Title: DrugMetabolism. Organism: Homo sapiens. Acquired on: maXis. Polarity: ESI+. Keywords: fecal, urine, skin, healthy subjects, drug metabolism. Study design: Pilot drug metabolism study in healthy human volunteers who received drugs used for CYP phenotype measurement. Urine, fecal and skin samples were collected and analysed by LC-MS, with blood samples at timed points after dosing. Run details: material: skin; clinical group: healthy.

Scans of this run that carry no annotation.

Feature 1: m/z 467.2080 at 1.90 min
467.209/999; 348.107/103; 360.090/82; 377.127/74; 403.017/70; 367.106/65; 295.114/63; 338.121/63; 407.000/61; 285.143/59; 350.110/59; 370.682/59; 288.095/55; 315.075/55; 411.087/55; 276.770/51; 323.009/49; 392.941/49; 421.152/44; 233.080/42; 267.154/42; 222.076/38

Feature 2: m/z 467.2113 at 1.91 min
467.211/999; 389.093/134; 225.114/125; 182.927/103; 206.039/100; 304.023/97; 337.107/97; 154.049/94; 261.111/94; 163.086/91; 257.125/91; 275.060/85; 383.112/82; 448.115/82; 230.049/76; 173.081/73; 151.035/70; 248.877/70; 183.100/67; 389.025/67; 423.259/67; 462.032/67

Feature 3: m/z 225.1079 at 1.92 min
225.109/999; 184.970/94; 111.073/91; 132.084/85; 131.953/82; 165.099/80; 213.022/74; 207.979/68; 181.049/62; 172.973/59; 192.043/56; 208.936/56; 208.067/53; 214.105/50; 166.082/47; 223.105/47

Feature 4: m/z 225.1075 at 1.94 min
225.107/999; 167.101/109; 184.965/67; 161.086/65; 207.156/63; 203.048/60; 207.103/58; 162.095/49; 182.984/49; 130.998/42; 171.087/39; 190.134/39; 195.063/39; 197.011/39; 115.034/37

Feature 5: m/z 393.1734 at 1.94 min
393.172/999; 303.087/196; 233.077/134; 337.099/60; 234.079/55; 304.106/51; 149.023/47; 320.125/45; 261.096/38; 169.889/37; 200.080/35; 246.037/33; 304.073/33; 379.093/33; 123.084/32; 213.008/30; 179.072/29; 194.054/29; 269.040/29; 183.080/28; 225.085/28; 285.076/28

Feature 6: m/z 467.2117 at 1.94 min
467.207/999; 225.110/130; 286.102/46; 189.049/42; 244.891/42; 456.228/42; 237.068/41; 163.073/39; 237.003/38; 267.115/38; 255.110/37; 350.115/37; 196.063/35; 337.084/35; 198.895/34; 241.080/34; 361.081/31; 428.991/31; 233.090/30; 253.112/30; 258.949/30; 360.118/30

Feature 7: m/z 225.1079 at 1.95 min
225.109/999; 184.967/179; 105.026/110; 167.069/110; 138.094/86; 149.055/86; 131.975/83; 109.105/81; 212.040/81; 179.032/78; 183.022/72; 177.973/69; 207.062/69; 172.946/66; 149.126/63; 154.927/63; 141.953/60; 213.926/60; 208.137/57; 216.943/51; 137.054/48

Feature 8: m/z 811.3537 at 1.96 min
811.359/999; 337.107/132; 793.320/120; 427.005/105; 601.928/88; 644.020/88; 415.038/85; 603.908/82; 267.103/79; 460.536/79; 665.034/79; 451.524/76; 603.868/76; 253.108/73; 451.058/70; 515.481/70; 591.937/70; 652.159/70; 683.538/70; 413.182/67; 600.504/64; 193.083/62

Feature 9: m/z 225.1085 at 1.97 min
225.108/999; 171.031/116; 206.124/108; 171.075/85; 207.141/82; 181.079/77; 207.094/77; 164.059/74; 107.081/71; 173.134/63; 208.104/53; 181.945/45; 105.030/42

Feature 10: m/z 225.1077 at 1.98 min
225.107/999; 209.089/88; 145.050/72; 207.102/72; 212.813/70; 195.140/68; 179.061/61; 165.121/57; 105.030/53; 139.072/53; 108.951/48; 141.087/48; 191.138/48; 194.042/44; 182.079/42; 207.173/42; 203.993/40; 191.091/37; 184.958/35

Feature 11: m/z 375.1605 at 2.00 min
375.163/999; 149.057/321; 165.075/108; 257.146/79; 316.217/79; 167.109/68; 158.086/65; 303.054/65; 355.122/65; 177.124/62; 254.086/62; 312.027/62; 350.000/62; 181.103/60; 187.103/57; 195.115/57; 236.204/57; 301.057/54; 153.048/51; 303.091/51; 357.112/51; 145.082/48

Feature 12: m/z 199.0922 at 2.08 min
199.090/999; 181.083/290; 99.038/133; 140.040/62; 182.109/62; 116.979/58; 174.973/58; 95.043/55; 155.025/49; 183.109/49; 139.073/47; 182.084/46; 173.062/44; 162.088/40; 146.961/38; 119.047/35; 183.067/35; 143.102/31; 192.958/31

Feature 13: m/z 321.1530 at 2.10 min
321.151/999; 303.141/638; 304.145/112; 319.131/41; 319.152/40; 280.171/38; 162.067/35; 221.088/35; 311.183/32; 86.053/28; 153.087/28; 246.967/28; 200.056/27; 165.058/25; 127.070/23; 278.047/23; 297.089/22; 225.064/21; 225.146/20; 260.134/20; 277.029/20; 275.018/19

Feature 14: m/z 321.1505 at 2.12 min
321.150/999; 303.139/775; 304.150/122; 319.138/68; 277.087/42; 230.068/39; 89.014/35; 140.038/35; 289.060/35; 295.883/35; 302.168/34; 115.087/33; 132.094/33; 153.091/33; 224.110/33; 185.048/31; 245.078/31; 225.051/30; 242.157/30; 291.975/30; 175.073/29; 247.075/29

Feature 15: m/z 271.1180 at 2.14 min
271.118/999; 228.111/147; 212.071/102; 184.071/61; 209.073/37; 259.035/35; 171.995/29; 220.052/29; 186.090/26; 202.057/26; 187.060/25; 99.034/24; 226.091/24; 185.073/23; 255.080/23; 150.087/22; 173.019/22; 211.107/22; 258.074/22; 228.044/22; 196.089/21; 197.080/21

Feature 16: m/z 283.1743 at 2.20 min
89.053/999; 133.084/685; 177.111/240; 239.148/138; 90.060/115; 151.036/100; 198.143/79; 105.026/74; 266.154/74; 180.989/72; 281.186/72; 107.068/69; 228.100/69; 267.156/69; 163.030/66; 225.091/66; 207.073/61; 131.009/59; 133.055/59; 220.033/59; 265.135/59; 160.990/56

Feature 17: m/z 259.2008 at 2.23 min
156.135/999; 157.138/127; 146.043/63; 259.200/53; 157.089/39; 99.076/29; 247.068/29; 233.117/27; 170.058/26; 212.026/26; 235.047/22; 164.983/22; 218.080/20; 144.024/19; 181.086/18; 224.094/18; 237.062/18; 157.112/17; 163.066/17; 197.082/17; 170.093/17; 199.092/16

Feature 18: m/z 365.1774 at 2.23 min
365.177/999; 347.167/277; 348.175/53; 345.100/37; 363.166/33; 171.046/25; 275.145/25; 250.096/23; 187.067/22; 261.102/22; 325.654/21; 233.065/20; 254.946/20; 277.972/19; 267.012/18; 271.120/18; 324.183/18; 281.147/18; 332.120/18; 113.065/17; 123.076/17; 209.073/16

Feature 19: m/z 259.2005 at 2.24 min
156.134/999; 157.137/168; 259.201/152; 146.040/54; 158.146/51; 125.091/47; 161.096/38; 201.143/37; 167.062/35; 242.127/34; 249.038/31; 211.083/30; 86.089/28; 143.065/28; 189.087/28; 207.093/26; 214.084/26; 165.091/25; 166.108/24; 99.076/23; 111.076/23; 145.126/23

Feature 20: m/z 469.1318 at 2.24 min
469.131/999; 283.149/123; 233.077/74; 329.086/72; 467.137/65; 450.208/63; 309.188/60; 291.838/54; 194.062/53; 394.756/53; 197.116/51; 407.133/46; 167.063/45; 209.076/40; 451.027/40; 210.041/39; 337.111/39; 453.247/39; 265.151/37; 367.103/37; 407.155/37; 223.086/36

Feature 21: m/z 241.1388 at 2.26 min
241.140/999; 207.132/111; 143.102/98; 195.106/67; 175.076/65; 217.031/65; 127.076/63; 185.122/59; 165.090/56; 127.980/54; 189.116/54; 235.056/54; 125.054/50; 179.097/50; 189.062/50; 223.127/50; 222.074/48; 143.021/46; 181.044/46; 205.124/46; 163.060/43; 153.052/41

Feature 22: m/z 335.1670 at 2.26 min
335.169/999; 303.141/704; 149.054/409; 167.070/387; 304.139/270; 315.197/197; 333.145/155; 105.020/133; 284.118/130; 150.058/124; 180.038/120; 145.082/117; 215.075/114; 333.103/114; 233.044/111; 255.023/108; 251.179/98; 320.130/98; 245.064/95; 149.078/89; 170.029/89; 285.078/89

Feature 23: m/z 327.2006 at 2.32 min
133.082/999; 327.201/858; 89.053/845; 177.109/477; 325.159/82; 221.133/77; 221.077/65; 185.085/63; 283.174/59; 308.151/54; 239.150/50; 259.064/50; 196.127/48; 165.034/46; 311.139/46; 134.088/44; 163.072/41; 268.066/41; 313.098/41; 281.187/39; 130.095/37; 239.069/37

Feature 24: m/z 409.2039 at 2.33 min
409.203/999; 391.196/205; 407.180/90; 392.196/54; 209.074/50; 391.119/47; 312.076/35; 363.140/27; 124.041/25; 233.089/25; 295.002/25; 325.055/25; 376.065/25; 266.104/24; 278.157/24; 211.094/23; 392.116/23; 182.092/23; 234.075/23; 282.059/23; 292.131/23; 206.987/22

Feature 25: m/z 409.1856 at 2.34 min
409.187/999; 391.194/178; 407.191/151; 251.124/78; 407.124/69; 339.083/43; 233.076/42; 361.131/42; 267.050/41; 359.068/41; 123.035/38; 306.122/37; 341.092/37; 346.072/36; 211.076/35; 204.030/34; 286.115/34; 164.091/33; 259.137/33; 314.115/33; 241.075/32; 288.170/32

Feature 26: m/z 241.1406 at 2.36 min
241.138/999; 126.052/326; 132.099/198; 197.121/132; 223.140/96; 97.058/82; 223.096/69; 134.101/62; 194.076/60; 167.008/58; 114.072/56; 121.059/53; 225.145/53; 105.032/49; 107.042/49; 181.082/49; 153.094/47; 179.040/47; 114.091/45; 84.038/44; 209.111/44; 213.141/44

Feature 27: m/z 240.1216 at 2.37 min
240.121/999; 126.049/199; 163.076/184; 223.104/129; 209.077/107; 105.029/103; 151.066/96; 153.082/68; 125.024/66; 84.042/64; 127.054/64; 223.136/63; 158.062/59; 222.152/59; 237.877/59; 203.073/57; 165.046/55; 178.113/50; 195.097/50; 197.119/46; 155.066/44; 142.121/39

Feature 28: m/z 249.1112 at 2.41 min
249.113/999; 187.065/95; 184.076/90; 209.063/90; 178.096/83; 199.152/83; 115.071/80; 142.073/75; 188.116/70; 188.074/68; 225.054/68; 214.118/66; 87.073/56; 186.963/56; 202.114/53; 215.141/53; 219.111/53; 179.101/51; 242.949/51; 229.062/49; 177.011/46; 143.077/44

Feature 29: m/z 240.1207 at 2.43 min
240.123/999; 221.112/86; 126.049/83; 223.098/60; 205.079/54; 99.041/53; 149.093/53; 84.954/44; 221.047/44; 207.072/39; 127.058/38; 163.073/38; 195.100/38; 204.024/37; 224.159/37; 105.030/35; 110.946/35; 223.132/35; 194.108/33; 202.051/31; 222.067/31; 201.024/30

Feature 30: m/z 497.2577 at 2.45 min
497.255/999; 479.242/189; 181.046/108; 283.148/81; 273.024/75; 453.203/70; 495.212/48; 272.033/47; 233.063/44; 343.043/44; 494.257/44; 495.175/43; 454.201/42; 269.148/39; 271.034/38; 388.150/36; 226.137/35; 211.026/34; 265.098/33; 337.106/33; 480.249/33; 495.267/32

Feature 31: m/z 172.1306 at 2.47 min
154.120/999; 172.130/968; 85.082/80; 153.980/64; 125.074/62; 127.099/54; 148.018/54; 161.040/50; 153.088/41; 149.995/39; 88.948/35; 147.076/33

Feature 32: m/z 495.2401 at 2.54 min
495.241/999; 151.035/311; 277.125/110; 295.135/89; 249.075/88; 313.091/86; 185.081/76; 283.155/76; 181.049/69; 265.135/56; 437.237/56; 267.154/50; 493.213/49; 237.090/44; 253.115/36; 295.080/35; 125.055/35; 341.191/35; 227.165/34; 313.140/33; 169.059/29; 257.132/29

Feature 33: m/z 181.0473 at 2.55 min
181.046/999; 155.066/173; 123.041/146; 123.021/56; 90.936/46; 179.058/37; 163.069/36; 165.085/36; 82.002/34; 110.032/34; 155.029/34; 135.031/28; 145.097/28; 95.041/27; 162.098/25; 109.027/24; 138.028/24

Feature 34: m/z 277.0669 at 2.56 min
277.067/999; 129.048/134; 138.092/77; 211.940/68; 235.093/68; 171.123/59; 179.055/59; 270.070/59; 166.011/57; 246.129/57; 76.032/53; 86.082/53; 123.110/53; 156.077/50; 275.096/50; 159.098/48; 215.034/48; 223.130/48; 230.140/44; 157.015/42; 170.078/42; 234.135/42

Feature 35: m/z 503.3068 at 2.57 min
133.081/999; 503.313/897; 177.109/692; 89.053/685; 134.085/196; 221.137/143; 178.114/119; 222.136/116; 267.144/108; 309.190/102; 131.069/97; 205.083/94; 459.286/85; 151.074/80; 371.225/80; 265.164/64; 267.181/63; 207.107/61; 253.055/60; 299.149/60; 303.122/60; 325.133/60

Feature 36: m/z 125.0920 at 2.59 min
125.092/999; 97.095/283; 84.954/115; 79.049/72; 83.040/62; 107.078/34

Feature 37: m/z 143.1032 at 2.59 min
143.104/999; 125.092/990; 97.096/519; 83.078/298; 107.078/157; 98.103/92; 126.090/86; 83.049/80; 84.084/80; 97.023/77; 122.976/77; 85.061/74; 81.066/49

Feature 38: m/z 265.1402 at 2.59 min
265.138/999; 207.102/296; 249.114/274; 249.145/140; 250.114/120; 194.059/107; 180.140/53; 202.089/50; 103.035/48; 163.072/48; 163.110/48; 247.136/48; 142.082/47; 231.083/47; 190.093/45; 95.082/43; 249.072/40; 125.049/38; 130.040/37; 146.099/37; 172.051/37; 217.046/37

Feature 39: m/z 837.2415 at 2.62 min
285.020/999; 287.017/343; 156.008/181; 286.023/119; 249.110/88; 288.018/49; 267.122/48; 250.117/16; 289.010/14; 268.123/12; 157.011/11; 575.203/11; 251.122/11

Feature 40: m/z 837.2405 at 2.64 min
285.021/999; 287.017/276; 286.021/172; 249.111/130; 156.010/76; 181.045/53; 575.209/47; 267.102/41; 417.103/37; 353.193/36; 359.235/31; 510.315/29; 662.810/29; 250.118/28; 576.210/28; 806.604/27; 693.094/26; 694.205/26; 289.171/26; 284.156/24; 233.164/24; 355.219/23

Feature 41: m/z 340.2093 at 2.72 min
89.054/999; 133.081/902; 177.109/678; 155.097/614; 338.109/505; 102.063/390; 80.048/350; 124.076/324; 163.070/203; 338.197/168; 105.029/163; 181.045/161; 221.134/154; 178.109/120; 146.091/116; 301.025/113; 313.112/111; 321.137/109; 168.034/104; 223.116/104; 318.083/104; 171.121/102

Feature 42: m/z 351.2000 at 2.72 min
310.087/999; 144.069/424; 89.053/304; 133.080/264; 319.096/260; 188.102/254; 166.089/189; 349.157/172; 232.124/151; 177.108/143; 328.099/138; 254.143/122; 311.087/122; 223.115/111; 121.035/105; 201.009/92; 187.068/88; 210.120/88; 336.161/82; 177.004/80; 196.004/78; 264.063/78

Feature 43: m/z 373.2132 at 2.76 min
89.053/999; 144.074/783; 166.088/768; 133.081/659; 177.108/561; 188.100/532; 210.116/408; 149.052/260; 265.162/222; 193.158/213; 221.137/213; 371.175/189; 87.038/163; 215.094/118; 163.070/115; 155.068/112; 283.177/109; 287.144/106; 137.053/103; 338.120/103; 371.127/103; 149.093/98

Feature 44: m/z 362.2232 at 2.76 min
89.054/999; 133.083/821; 155.096/384; 124.078/261; 102.062/218; 199.124/170; 177.108/166; 221.135/131; 163.073/121; 360.172/121; 87.037/116; 146.088/110; 181.051/100; 342.138/88; 164.076/70; 165.078/68; 213.077/60; 91.051/58; 134.086/57; 231.170/57; 243.106/57; 192.100/55

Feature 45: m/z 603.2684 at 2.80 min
415.163/999; 416.166/211; 263.079/130; 245.068/125; 227.056/62; 433.172/50; 419.162/28; 291.121/22; 246.073/19; 209.048/14; 321.130/14; 417.170/13; 337.109/12; 601.250/10; 228.061/10

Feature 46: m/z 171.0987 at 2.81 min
125.092/999; 97.096/823; 107.080/336; 83.080/200; 135.075/144; 171.099/111; 81.063/97; 143.102/60; 98.100/59; 126.092/56; 109.094/41; 153.089/40; 79.048/33; 118.994/27; 85.058/26; 84.083/25; 115.048/25; 155.099/22; 135.112/21; 111.074/20; 83.049/19; 93.063/18

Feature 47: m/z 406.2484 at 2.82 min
133.082/999; 89.054/776; 177.110/639; 155.094/391; 124.077/274; 221.137/207; 102.063/189; 199.124/180; 146.092/165; 243.150/107; 80.049/97; 87.038/79; 164.102/76; 134.086/70; 283.179/65; 111.069/60; 404.202/44; 178.114/41; 403.711/40; 190.116/39; 233.075/37; 219.118/36

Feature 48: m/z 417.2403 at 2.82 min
133.083/999; 89.054/906; 166.087/637; 144.072/528; 188.101/423; 177.109/382; 210.113/261; 415.096/230; 415.164/203; 167.068/201; 232.131/199; 401.155/162; 221.133/152; 263.080/124; 155.095/108; 245.074/108; 199.121/93; 406.247/89; 258.081/85; 261.123/85; 217.099/83; 330.118/80

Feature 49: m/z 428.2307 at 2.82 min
428.231/999; 425.726/57; 188.100/42; 425.227/30; 89.055/27; 144.075/25; 133.081/24; 232.068/22; 426.259/21; 166.088/19; 177.109/19; 426.229/17; 357.168/12; 261.037/11; 102.060/11; 298.129/11; 417.241/10; 235.076/10; 235.140/9; 310.154/9; 334.120/9; 426.182/9

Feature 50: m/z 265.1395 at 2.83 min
265.140/999; 209.117/49; 249.149/48; 189.128/13; 191.105/12; 243.103/12; 123.077/11; 139.060/11; 177.049/11; 231.133/9; 244.092/9; 246.121/9; 263.132/7; 163.048/7; 167.106/7; 136.925/7; 150.087/7; 197.088/7; 196.145/6; 202.116/6; 152.079/6; 188.982/6

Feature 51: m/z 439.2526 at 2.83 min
89.054/999; 133.082/864; 144.073/716; 166.088/600; 177.111/420; 188.101/418; 210.113/311; 221.139/210; 232.127/158; 439.252/129; 155.098/128; 437.249/116; 419.197/63; 122.060/58; 175.091/58; 265.167/57; 124.076/55; 254.140/55; 276.155/53; 309.191/53; 167.091/49; 437.207/49

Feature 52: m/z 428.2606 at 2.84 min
133.082/999; 89.053/637; 177.110/494; 155.097/347; 102.062/221; 199.123/208; 124.077/194; 80.048/152; 146.091/126; 221.139/114; 87.038/85; 426.237/70; 134.088/59; 265.163/52; 178.110/39; 131.067/34; 237.136/31; 157.100/31; 243.151/29; 107.066/28; 111.067/27; 91.068/26

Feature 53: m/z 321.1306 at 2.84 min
321.130/999; 214.177/135; 319.150/83; 202.109/25; 319.118/21; 284.100/20; 221.115/18; 223.089/17; 135.042/16; 205.085/16; 215.180/15; 199.113/15; 201.041/15; 95.046/14; 228.981/14; 312.676/14; 129.069/14; 153.050/14; 166.050/14; 238.192/14; 175.117/13; 201.125/13

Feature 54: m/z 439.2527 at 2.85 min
166.087/999; 89.053/984; 133.081/928; 188.101/566; 144.073/552; 177.110/466; 210.113/364; 221.138/293; 439.250/242; 437.248/229; 254.143/227; 232.127/195; 155.096/104; 265.164/98; 199.119/97; 80.049/93; 87.035/89; 102.062/84; 276.154/79; 283.180/67; 428.767/65; 124.076/63

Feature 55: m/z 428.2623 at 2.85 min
133.080/999; 89.054/636; 177.110/494; 155.096/365; 124.077/323; 221.134/204; 102.063/195; 199.123/173; 80.049/169; 146.090/126; 243.149/111; 87.038/96; 164.101/93; 426.254/86; 134.087/77; 168.102/73; 265.166/66; 131.068/65; 190.120/53; 239.155/50; 185.082/41; 425.716/40

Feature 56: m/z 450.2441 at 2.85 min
450.243/999; 133.082/80; 89.053/76; 177.109/66; 447.740/57; 447.232/33; 439.256/26; 188.101/24; 166.089/19; 199.121/19; 221.138/18; 448.741/17; 254.143/17; 181.050/16; 102.065/14; 232.123/14; 124.078/14; 159.103/13; 233.071/13; 448.268/12; 131.080/12; 175.093/10

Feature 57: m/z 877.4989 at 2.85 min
877.497/999; 549.150/49; 351.182/28; 351.213/22; 429.260/21; 239.123/19; 351.140/19; 835.828/19; 287.239/19; 567.347/19; 181.048/18; 735.695/18; 841.096/18; 193.121/17; 807.406/17; 248.131/16; 195.100/16; 538.322/16; 349.202/15; 95.043/15; 634.154/15; 736.259/15

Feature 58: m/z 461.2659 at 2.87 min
89.054/999; 133.081/924; 166.088/813; 188.099/597; 144.074/517; 177.108/481; 210.115/410; 221.136/281; 232.128/243; 461.268/165; 155.097/160; 102.063/134; 243.152/106; 450.270/93; 87.039/85; 90.058/62; 459.224/62; 254.142/61; 458.236/60; 124.076/57; 146.090/54; 265.162/53

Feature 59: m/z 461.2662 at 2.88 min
133.082/999; 89.054/910; 166.086/728; 177.109/596; 188.100/494; 144.073/489; 210.112/401; 221.133/357; 254.143/237; 199.118/185; 232.128/145; 131.071/133; 461.270/125; 243.152/101; 134.085/94; 217.115/88; 223.088/88; 139.050/86; 181.048/86; 459.228/83; 291.165/73; 155.094/70

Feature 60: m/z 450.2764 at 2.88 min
133.082/999; 89.056/879; 177.109/781; 155.095/510; 124.076/491; 221.136/466; 102.063/262; 199.121/211; 447.233/158; 146.090/147; 265.137/138; 144.081/113; 377.282/101; 168.102/96; 87.036/92; 80.046/87; 134.086/87; 448.272/85; 331.103/83; 397.678/83; 142.086/76; 251.087/73

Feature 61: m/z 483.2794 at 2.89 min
133.083/999; 89.054/928; 166.087/652; 144.073/641; 177.109/590; 188.100/522; 221.136/305; 210.115/270; 232.128/263; 243.150/150; 199.121/147; 254.142/143; 155.096/99; 481.249/83; 102.062/74; 480.250/72; 178.115/63; 87.038/62; 134.087/61; 309.189/57; 107.065/55; 222.141/53

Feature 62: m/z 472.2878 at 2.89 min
133.082/999; 89.054/711; 177.110/624; 155.095/316; 102.063/276; 124.076/267; 199.124/262; 221.136/224; 87.037/107; 146.091/106; 111.066/103; 469.255/100; 243.150/67; 131.065/52; 80.050/52; 117.086/52; 134.086/52; 265.160/47; 166.086/43; 470.288/43; 175.095/36; 265.134/34

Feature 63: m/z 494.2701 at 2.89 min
494.270/999; 491.261/82; 151.036/75; 89.054/46; 491.764/46; 483.280/29; 133.082/28; 492.261/25; 166.088/23; 483.779/22; 188.102/21; 144.073/21; 232.127/20; 185.080/18; 210.114/13; 169.047/13; 254.140/12; 152.038/11; 177.106/11; 313.097/11; 295.081/10; 284.154/9
